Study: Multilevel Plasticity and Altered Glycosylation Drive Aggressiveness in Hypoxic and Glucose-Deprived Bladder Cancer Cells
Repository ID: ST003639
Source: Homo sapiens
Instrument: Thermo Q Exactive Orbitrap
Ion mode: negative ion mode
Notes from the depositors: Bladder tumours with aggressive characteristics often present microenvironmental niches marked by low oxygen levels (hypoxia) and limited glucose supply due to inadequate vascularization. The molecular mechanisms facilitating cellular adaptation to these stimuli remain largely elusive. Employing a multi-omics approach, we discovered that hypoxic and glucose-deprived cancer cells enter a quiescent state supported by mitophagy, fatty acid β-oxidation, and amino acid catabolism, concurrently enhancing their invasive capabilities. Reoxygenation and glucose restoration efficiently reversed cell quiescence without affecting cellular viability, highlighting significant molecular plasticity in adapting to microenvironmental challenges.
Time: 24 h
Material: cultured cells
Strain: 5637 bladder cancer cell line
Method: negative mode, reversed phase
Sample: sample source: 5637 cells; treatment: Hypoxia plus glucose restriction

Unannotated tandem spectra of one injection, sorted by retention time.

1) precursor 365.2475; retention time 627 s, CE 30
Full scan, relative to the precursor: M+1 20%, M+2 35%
<peakList>
<peak MZ="60.3008" I="67.5"/>
<peak MZ="61.6009" I="66.3"/>
<peak MZ="84.1567" I="74.1"/>
<peak MZ="88.4617" I="85.7"/>
<peak MZ="89.5777" I="72.4"/>
<peak MZ="128.2804" I="100.0"/>
<peak MZ="165.0659" I="90.7"/>
<peak MZ="267.1326" I="98.2"/>
</peakList>

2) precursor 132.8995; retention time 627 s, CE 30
<peakList>
<peak MZ="68.9946" I="76.3"/>
<peak MZ="112.9847" I="27.5"/>
<peak MZ="115.9200" I="21.0"/>
<peak MZ="132.8995" I="100.0"/>
</peakList>

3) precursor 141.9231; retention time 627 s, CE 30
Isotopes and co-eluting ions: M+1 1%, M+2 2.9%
<peakList>
<peak MZ="99.9248" I="100.0"/>
<peak MZ="100.9251" I="6.3"/>
<peak MZ="109.9330" I="9.1"/>
<peak MZ="141.9234" I="6.1"/>
</peakList>

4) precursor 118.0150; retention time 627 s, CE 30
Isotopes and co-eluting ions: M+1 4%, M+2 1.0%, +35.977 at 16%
<peakList>
<peak MZ="66.0086" I="100.0"/>
<peak MZ="100.9249" I="11.1"/>
<peak MZ="118.0151" I="60.8"/>
</peakList>

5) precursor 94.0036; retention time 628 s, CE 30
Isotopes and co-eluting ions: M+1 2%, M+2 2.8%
<peakList>
<peak MZ="52.4047" I="17.3"/>
<peak MZ="66.0084" I="32.2"/>
<peak MZ="74.3923" I="23.7"/>
<peak MZ="79.4504" I="18.2"/>
<peak MZ="94.0036" I="100.0"/>
</peakList>

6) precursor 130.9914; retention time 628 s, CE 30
<peakList>
<peak MZ="61.9872" I="100.0"/>
<peak MZ="65.9971" I="4.7"/>
<peak MZ="115.9197" I="4.0"/>
</peakList>

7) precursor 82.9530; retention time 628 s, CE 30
<peakList>
<peak MZ="54.9966" I="0.8"/>
<peak MZ="66.9579" I="6.1"/>
<peak MZ="74.8862" I="1.0"/>
<peak MZ="82.9530" I="100.0"/>
</peakList>

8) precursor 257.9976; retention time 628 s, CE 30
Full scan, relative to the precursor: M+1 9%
<peakList>
<peak MZ="66.0207" I="20.0"/>
<peak MZ="85.9683" I="25.6"/>
<peak MZ="165.0846" I="37.6"/>
<peak MZ="237.9905" I="100.0"/>
</peakList>

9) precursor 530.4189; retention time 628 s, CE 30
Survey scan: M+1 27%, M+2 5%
<peakList>
<peak MZ="61.9871" I="100.0"/>
<peak MZ="64.9927" I="6.5"/>
<peak MZ="122.8508" I="8.4"/>
<peak MZ="165.0924" I="13.9"/>
<peak MZ="171.1844" I="8.1"/>
<peak MZ="261.1136" I="10.0"/>
<peak MZ="272.7350" I="8.2"/>
<peak MZ="341.3896" I="12.2"/>
<peak MZ="522.6926" I="10.4"/>
<peak MZ="525.9457" I="10.8"/>
</peakList>

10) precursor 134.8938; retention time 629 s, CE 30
<peakList>
<peak MZ="99.9247" I="3.6"/>
<peak MZ="134.8940" I="100.0"/>
</peakList>

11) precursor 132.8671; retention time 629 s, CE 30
<peakList>
<peak MZ="68.9945" I="61.9"/>
<peak MZ="106.0397" I="2.6"/>
<peak MZ="112.9845" I="18.8"/>
<peak MZ="115.9198" I="25.3"/>
<peak MZ="132.8671" I="100.0"/>
</peakList>

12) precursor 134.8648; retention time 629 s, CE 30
<peakList>
<peak MZ="99.9248" I="38.0"/>
<peak MZ="134.8651" I="100.0"/>
</peakList>

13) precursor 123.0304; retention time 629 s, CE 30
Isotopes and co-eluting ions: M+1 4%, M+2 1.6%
<peakList>
<peak MZ="65.9971" I="8.6"/>
<peak MZ="70.1002" I="6.0"/>
<peak MZ="78.0381" I="6.3"/>
<peak MZ="79.9562" I="7.9"/>
<peak MZ="94.9797" I="6.3"/>
<peak MZ="96.0191" I="100.0"/>
</peakList>

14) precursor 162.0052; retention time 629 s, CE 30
<peakList>
<peak MZ="61.9872" I="8.0"/>
<peak MZ="66.0086" I="13.4"/>
<peak MZ="115.9199" I="100.0"/>
<peak MZ="116.9201" I="8.7"/>
<peak MZ="118.0151" I="19.0"/>
</peakList>

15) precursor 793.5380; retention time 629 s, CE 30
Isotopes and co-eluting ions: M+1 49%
<peakList>
<peak MZ="61.9871" I="100.0"/>
<peak MZ="165.0746" I="5.0"/>
<peak MZ="644.1484" I="4.1"/>
</peakList>

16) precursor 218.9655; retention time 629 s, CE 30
<peakList>
<peak MZ="94.0024" I="38.3"/>
<peak MZ="112.9848" I="100.0"/>
<peak MZ="131.8340" I="39.8"/>
<peak MZ="151.1412" I="42.1"/>
<peak MZ="165.0805" I="71.0"/>
<peak MZ="170.8769" I="42.5"/>
<peak MZ="182.9881" I="39.0"/>
</peakList>

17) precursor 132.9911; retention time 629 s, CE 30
<peakList>
<peak MZ="68.9946" I="100.0"/>
<peak MZ="71.0124" I="4.2"/>
<peak MZ="106.0401" I="4.6"/>
<peak MZ="112.9847" I="41.8"/>
<peak MZ="115.9200" I="44.6"/>
</peakList>

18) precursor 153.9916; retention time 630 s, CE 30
<peakList>
<peak MZ="56.0173" I="4.6"/>
<peak MZ="85.0032" I="72.5"/>
<peak MZ="87.9994" I="58.9"/>
<peak MZ="96.9591" I="6.8"/>
<peak MZ="119.1167" I="4.9"/>
<peak MZ="124.8332" I="5.0"/>
<peak MZ="127.0253" I="100.0"/>
<peak MZ="153.9915" I="75.9"/>
</peakList>

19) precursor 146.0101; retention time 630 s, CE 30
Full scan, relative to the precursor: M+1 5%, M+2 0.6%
<peakList>
<peak MZ="61.9871" I="100.0"/>
<peak MZ="146.0103" I="9.5"/>
</peakList>

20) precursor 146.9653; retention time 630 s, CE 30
<peakList>
<peak MZ="61.9872" I="100.0"/>
</peakList>

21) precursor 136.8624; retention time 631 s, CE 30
<peakList>
<peak MZ="65.0132" I="18.7"/>
<peak MZ="66.0085" I="18.3"/>
<peak MZ="99.9246" I="29.0"/>
<peak MZ="136.8625" I="100.0"/>
</peakList>

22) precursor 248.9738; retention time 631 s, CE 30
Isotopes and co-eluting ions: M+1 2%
<peakList>
<peak MZ="63.0822" I="6.3"/>
<peak MZ="63.6765" I="5.6"/>
<peak MZ="67.1461" I="6.1"/>
<peak MZ="89.7273" I="7.3"/>
<peak MZ="119.7612" I="7.5"/>
<peak MZ="165.0852" I="10.6"/>
<peak MZ="188.3215" I="7.9"/>
<peak MZ="248.9740" I="100.0"/>
</peakList>

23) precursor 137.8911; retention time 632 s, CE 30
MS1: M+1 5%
<peakList>
<peak MZ="77.9646" I="7.4"/>
<peak MZ="96.9590" I="67.7"/>
<peak MZ="107.9545" I="6.7"/>
<peak MZ="137.8909" I="100.0"/>
</peakList>

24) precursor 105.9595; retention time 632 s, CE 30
<peakList>
<peak MZ="65.0132" I="4.9"/>
<peak MZ="71.6842" I="3.1"/>
<peak MZ="92.8469" I="3.3"/>
<peak MZ="105.9595" I="100.0"/>
</peakList>

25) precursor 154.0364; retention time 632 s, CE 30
<peakList>
<peak MZ="64.0074" I="5.9"/>
<peak MZ="80.9368" I="6.1"/>
<peak MZ="85.0032" I="88.5"/>
<peak MZ="87.9993" I="100.0"/>
<peak MZ="103.9945" I="8.3"/>
<peak MZ="106.9393" I="7.4"/>
<peak MZ="127.0256" I="98.7"/>
<peak MZ="154.0377" I="9.9"/>
</peakList>

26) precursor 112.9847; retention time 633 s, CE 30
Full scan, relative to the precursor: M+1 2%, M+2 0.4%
<peakList>
<peak MZ="68.9946" I="100.0"/>
</peakList>

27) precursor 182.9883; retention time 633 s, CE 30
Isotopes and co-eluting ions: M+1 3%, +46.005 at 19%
<peakList>
<peak MZ="68.9945" I="64.2"/>
<peak MZ="112.9847" I="100.0"/>
</peakList>

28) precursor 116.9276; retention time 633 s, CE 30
<peakList>
<peak MZ="66.0085" I="13.8"/>
<peak MZ="90.0088" I="3.9"/>
<peak MZ="99.9248" I="25.4"/>
<peak MZ="100.9247" I="2.3"/>
<peak MZ="116.9276" I="100.0"/>
</peakList>

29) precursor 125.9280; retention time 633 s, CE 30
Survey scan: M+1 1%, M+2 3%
<peakList>
<peak MZ="52.9615" I="1.1"/>
<peak MZ="96.9594" I="1.7"/>
<peak MZ="125.9281" I="100.0"/>
</peakList>

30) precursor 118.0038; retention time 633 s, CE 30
<peakList>
<peak MZ="66.0085" I="100.0"/>
<peak MZ="100.9246" I="8.1"/>
<peak MZ="118.0041" I="22.0"/>
</peakList>
